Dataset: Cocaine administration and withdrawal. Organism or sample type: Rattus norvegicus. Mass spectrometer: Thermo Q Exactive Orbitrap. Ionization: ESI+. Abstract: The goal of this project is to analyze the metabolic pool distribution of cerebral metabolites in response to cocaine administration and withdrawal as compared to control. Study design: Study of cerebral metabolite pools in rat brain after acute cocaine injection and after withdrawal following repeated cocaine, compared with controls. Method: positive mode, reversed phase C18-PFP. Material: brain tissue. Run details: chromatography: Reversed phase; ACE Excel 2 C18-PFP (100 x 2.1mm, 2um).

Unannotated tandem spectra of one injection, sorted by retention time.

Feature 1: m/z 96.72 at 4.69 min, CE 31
69.15 [100]  55.17 [72]  79.17 [57]
68.20 [17]  69.95 [3]

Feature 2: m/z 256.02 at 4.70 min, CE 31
239.14 [100]

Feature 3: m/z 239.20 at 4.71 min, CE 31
147.13 [100]  175.14 [91]  221.06 [23]
176.14 [21]  133.14 [21]  148.15 [18]
188.12 [5]  222.20 [5]  134.20 [4]
178.94 [3]  206.09 [2]  135.18 [2]

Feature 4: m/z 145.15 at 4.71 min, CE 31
85.10 [100]  127.03 [49]  86.14 [6]
103.12 [4]  99.16 [4]

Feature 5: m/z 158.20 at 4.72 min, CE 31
102.09 [100]  103.10 [6]  116.06 [5]
57.19 [3]  158.24 [3]

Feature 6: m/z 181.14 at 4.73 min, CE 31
134.15 [100]  133.14 [61]  135.12 [22]
149.10 [17]  163.10 [6]  162.06 [5]
132.16 [4]

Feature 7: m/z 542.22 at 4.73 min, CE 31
361.61 [100]  416.16 [93]  337.11 [79]
363.51 [77]  529.03 [75]  345.77 [75]
371.96 [73]  401.14 [66]  381.01 [63]
433.48 [63]  221.10 [61]  398.55 [59]
393.01 [57]  430.69 [56]

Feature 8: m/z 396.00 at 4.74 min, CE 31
153.03 [100]  350.16 [74]  377.17 [49]
351.08 [43]  264.79 [38]  378.28 [35]
349.01 [33]  379.20 [29]  211.98 [27]
363.83 [19]  362.70 [18]  367.02 [17]
166.02 [16]  339.16 [15]

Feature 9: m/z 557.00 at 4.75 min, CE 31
372.43 [100]  407.55 [77]  389.65 [63]
416.13 [59]  345.69 [56]  460.06 [47]
371.78 [46]  383.65 [44]  354.54 [44]
361.56 [39]  329.08 [39]  386.50 [38]
363.26 [38]  350.25 [36]

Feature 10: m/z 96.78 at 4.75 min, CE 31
69.18 [100]  55.15 [84]  79.15 [58]
89.40 [13]  67.99 [7]  67.09 [6]

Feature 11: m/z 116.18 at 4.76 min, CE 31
70.10 [100]  84.03 [14]

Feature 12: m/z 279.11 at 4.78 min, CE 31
201.06 [100]  202.07 [11]  279.11 [10]
219.06 [3]

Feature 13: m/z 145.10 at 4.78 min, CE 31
85.09 [100]  127.07 [51]  86.19 [6]
103.10 [5]  99.09 [3]  101.04 [2]

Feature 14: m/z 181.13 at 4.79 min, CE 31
134.15 [100]  133.14 [64]  135.14 [25]
149.00 [23]  163.08 [6]  132.29 [5]
162.08 [4]  160.93 [2]  138.12 [2]
164.14 [2]

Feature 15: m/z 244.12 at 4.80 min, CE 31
226.19 [100]  227.07 [2]

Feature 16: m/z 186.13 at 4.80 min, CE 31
167.13 [100]  110.04 [89]  169.07 [46]
168.19 [42]  153.22 [15]  139.10 [15]
157.11 [13]  126.12 [11]  154.03 [10]
149.13 [10]  111.09 [10]  170.03 [8]
123.19 [8]  140.14 [8]

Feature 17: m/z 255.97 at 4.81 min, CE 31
239.13 [100]  238.50 [32]  127.04 [29]
237.07 [18]  223.00 [17]  183.15 [15]
227.10 [6]  209.08 [5]  182.48 [5]
221.08 [5]  212.93 [4]  224.04 [4]
88.09 [4]  211.12 [3]

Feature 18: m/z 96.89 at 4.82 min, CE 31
69.15 [100]  55.17 [71]  79.12 [52]
70.07 [4]  68.20 [3]  97.13 [3]

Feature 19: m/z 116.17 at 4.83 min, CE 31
70.10 [100]  84.05 [15]

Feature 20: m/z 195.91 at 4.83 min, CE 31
163.99 [100]  163.18 [30]  178.08 [23]
177.06 [19]  151.07 [17]  154.15 [17]
137.09 [9]  149.13 [8]  135.11 [7]
167.13 [7]  179.09 [6]  133.12 [5]
153.06 [5]  139.17 [5]

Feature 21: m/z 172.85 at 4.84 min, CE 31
141.08 [100]

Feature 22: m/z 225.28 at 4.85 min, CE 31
100.10 [100]  143.13 [7]  101.18 [4]
83.19 [4]  207.19 [3]

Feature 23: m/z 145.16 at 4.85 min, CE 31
85.12 [100]  127.06 [51]  86.19 [5]
103.14 [5]  99.08 [3]

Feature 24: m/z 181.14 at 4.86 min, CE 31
134.12 [100]  133.17 [64]  135.13 [23]
149.01 [11]  163.09 [6]  132.33 [6]
162.09 [4]

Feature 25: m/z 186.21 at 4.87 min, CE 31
110.07 [100]  167.13 [98]  169.04 [55]
168.25 [47]  153.09 [27]  140.15 [24]
154.06 [21]  71.17 [19]  157.21 [19]
123.19 [16]  126.12 [16]  143.10 [16]
111.11 [15]  155.09 [15]

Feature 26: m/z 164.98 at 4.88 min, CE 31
133.00 [100]  131.99 [12]  133.96 [5]

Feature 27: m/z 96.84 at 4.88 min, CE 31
69.18 [100]  55.15 [42]  79.13 [19]
70.15 [5]

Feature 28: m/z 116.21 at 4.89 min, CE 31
70.10 [100]  84.07 [12]

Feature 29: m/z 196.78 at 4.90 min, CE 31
164.01 [100]  179.12 [98]  150.09 [63]
178.05 [57]  151.12 [51]  154.08 [49]
137.09 [37]  123.13 [27]  165.12 [19]
169.11 [16]  141.13 [16]  161.20 [14]
95.18 [14]  168.07 [14]

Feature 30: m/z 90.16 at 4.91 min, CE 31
72.11 [100]  62.02 [29]  73.24 [8]
61.18 [3]  58.10 [2]
